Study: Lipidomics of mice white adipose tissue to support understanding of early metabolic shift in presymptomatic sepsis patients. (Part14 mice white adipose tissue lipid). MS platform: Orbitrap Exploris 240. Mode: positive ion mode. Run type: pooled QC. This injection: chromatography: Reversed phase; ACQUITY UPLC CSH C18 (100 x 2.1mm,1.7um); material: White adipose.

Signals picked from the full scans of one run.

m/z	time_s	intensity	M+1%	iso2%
892.299	750	6.6e8	84	72
920.329	750	2.3e7	86	68
668.263	750	1.0e7	69	48
948.361	752	1.4e7	83	-
908.239	757	4.0e7	84	74
1012.268	762	1.7e7	90	86
1041.300	765	2.0e7	-	-
989.239	765	9.6e6	-	-
818.279	766	1.1e7	73	58
1040.299	767	2.0e7	-	-
1042.299	767	1.9e7	59	-
741.195	767	1.0e7	74	57
610.541	767	9.4e6	43	10
984.237	783	9.0e7	94	88
1046.203	784	2.8e7	62	-
1100.266	784	1.0e7	104	101
908.239	785	9.6e6	-	-
909.240	785	9.3e6	78	54
610.541	786	2.1e8	41	9
615.496	786	6.0e7	42	10
631.470	786	2.0e7	41	12
1208.003	786	1.4e7	85	33
575.503	786	9.5e6	43	10
774.253	787	1.1e8	76	60
667.177	787	3.9e7	67	49
757.227	787	2.9e7	72	57
1128.370	789	8.0e7	102	101
1115.351	789	2.2e7	-	-
1114.350	789	2.0e7	-	-
1117.352	789	1.1e7	67	40
202.078	790	6.6e7	11	-
285.010	790	9.8e6	-	-
1072.308	791	3.3e9	102	100
1101.339	791	3.6e7	90	58
1093.236	791	2.5e7	85	80
1073.157	791	2.3e7	81	64
1073.187	791	2.1e7	-	-
355.070	791	1.8e7	38	18
359.028	791	1.7e7	24	24
1037.270	791	1.7e7	86	74
1075.459	791	1.4e7	-	-
1075.184	791	1.4e7	-	-
299.062	791	1.4e7	21	-
203.086	791	1.3e7	-	-
268.978	791	1.1e7	-	-
1100.337	791	3.2e7	-	-
1116.353	791	1.7e7	-	-
1133.367	791	1.5e7	44	24
746.570	792	1.9e7	48	-
1041.300	793	4.0e7	92	51
1040.300	793	3.4e7	-	-
967.211	793	2.1e7	97	89
636.556	793	4.1e8	43	10
848.272	793	2.2e8	83	69
641.512	793	7.9e7	45	11
1058.254	793	2.1e7	98	101
1260.035	793	2.0e7	85	39
601.519	793	1.5e7	49	-
619.530	793	1.1e7	59	-
657.486	794	2.1e7	43	17
664.587	794	9.4e6	38	-
774.253	796	1.8e7	77	54
984.237	797	1.1e8	94	87
1296.343	797	9.2e6	113	-
1012.267	797	9.0e6	82	78
892.298	801	9.4e6	87	-
908.239	802	4.0e7	82	76
1044.204	803	8.1e7	90	93
1100.267	803	3.7e7	96	99
1198.219	803	1.1e7	46	-
829.680	803	9.5e6	51	16
1134.254	804	5.8e7	106	-
758.222	804	1.9e7	76	59
1190.316	804	1.9e7	109	-
1194.221	804	2.0e7	114	-
1072.234	804	1.2e7	92	90
744.206	805	2.3e7	71	60
924.270	806	3.4e7	90	77
984.237	809	2.3e8	93	87
786.308	809	7.7e7	72	56
1040.298	809	5.4e7	95	91
1012.267	809	2.5e7	93	88
1027.284	809	1.6e7	89	53
1026.284	809	1.5e7	-	-
967.212	809	1.2e7	97	89
991.185	809	1.0e7	60	37
704.583	811	2.1e7	46	14
924.270	811	2.1e8	90	80
817.193	811	1.4e7	76	61
862.287	811	1.1e7	-	-
863.288	811	9.6e6	77	45
980.333	811	9.3e6	89	89
1250.283	811	9.1e6	124	-
952.300	812	1.2e7	88	73
1023.381	813	3.6e7	82	47
1022.380	813	3.4e7	-	-
995.349	813	2.2e7	84	46
994.348	813	2.1e7	-	-
1008.360	813	1.0e7	-	-
966.317	814	1.4e9	90	82
1038.319	814	1.4e7	98	-
1009.361	814	1.1e7	75	47
982.258	815	6.6e7	89	-
892.298	815	1.5e7	87	71
202.078	815	4.8e7	13	-
813.684	815	4.3e7	56	20
203.086	815	1.2e7	-	-
1169.254	816	2.1e7	66	49
1147.495	816	1.9e7	109	65
1167.255	816	1.5e7	102	-
359.028	816	1.5e7	34	20
355.070	816	1.4e7	33	14
1148.459	816	1.1e7	-	-
299.062	816	1.1e7	20	34
1146.327	817	2.8e9	110	109
1202.389	817	1.3e8	104	107
1188.367	817	2.2e7	89	82
1147.197	817	2.1e7	110	66
1112.291	817	1.7e7	66	52
1174.356	817	3.6e7	102	100
787.669	818	3.5e7	50	12
1252.283	818	1.3e7	-	-
924.270	819	4.5e7	80	71
758.222	819	9.1e7	68	61
1134.255	819	5.4e7	100	-
1190.311	819	2.9e7	106	-
814.284	819	1.1e7	79	59
591.496	819	9.1e6	43	-
684.240	820	1.2e7	67	47
1132.273	820	1.1e7	110	-
742.281	821	3.6e7	68	56
730.598	821	1.7e7	49	14
1386.194	822	2.1e7	130	-
1442.256	822	1.3e7	129	-
612.556	822	6.4e7	41	8
617.512	822	3.3e7	40	8
1212.034	822	1.2e7	93	36
633.486	822	9.9e6	42	15
922.291	824	2.2e8	91	-
1352.206	824	2.8e7	132	-
1296.144	824	2.7e7	116	-
980.333	825	1.3e7	81	82
926.270	826	1.3e8	57	30
638.572	826	1.1e8	45	11
643.527	826	3.3e7	45	10
889.233	826	1.0e7	-	-
890.233	826	9.5e6	-	-
1058.255	828	1.5e7	97	87
1086.160	830	1.4e7	96	99
1236.178	830	8.9e7	118	-
1176.210	830	8.5e7	114	-
1074.288	830	4.6e7	94	89
1292.239	830	4.2e7	114	-
1232.273	830	3.5e7	106	-
664.588	831	2.3e7	43	13
1444.382	831	9.0e6	135	-
1026.193	832	1.2e8	97	96
1248.374	835	2.8e7	99	-
203.086	835	8.8e6	-	-
1220.346	835	2.1e9	116	-
1276.408	835	1.2e8	116	-
202.078	835	3.8e7	12	-
1221.162	835	1.7e7	100	63
1221.531	835	1.7e7	99	-
1221.199	835	1.6e7	-	-
1241.274	835	1.5e7	-	-
1262.384	835	1.4e7	123	-
1136.253	836	2.7e7	-	-
1242.275	836	2.1e7	121	81
359.028	836	1.1e7	22	19
1116.243	836	9.6e6	106	97
355.070	836	8.9e6	32	-
1190.314	837	1.8e7	113	93
801.684	837	1.4e7	59	22
1040.336	838	1.0e9	99	92
1236.177	838	2.4e7	103	108
1292.240	838	2.0e7	117	-
1384.290	838	1.5e7	-	-
1068.365	838	1.1e7	95	93
1096.399	839	3.1e7	103	89
818.225	839	1.2e7	76	55
1112.339	839	9.1e6	102	-
1056.276	839	3.8e7	106	98
1387.194	839	1.6e7	117	-
1114.343	839	1.2e7	61	-
1390.192	839	1.0e7	-	-
860.326	840	6.6e7	77	63
1176.210	841	2.4e8	112	-
1232.273	841	6.3e7	118	-
1130.350	841	2.2e7	98	96
1204.239	841	1.1e7	105	89
1218.256	841	1.0e7	117	-
1074.288	842	4.4e7	99	101
1116.243	846	1.7e8	104	106
732.614	846	5.2e7	51	13
1172.306	846	3.2e7	116	-
788.676	846	9.6e6	51	12
737.571	846	9.3e6	71	15
664.624	846	1.8e7	44	14
996.310	847	1.3e8	98	93
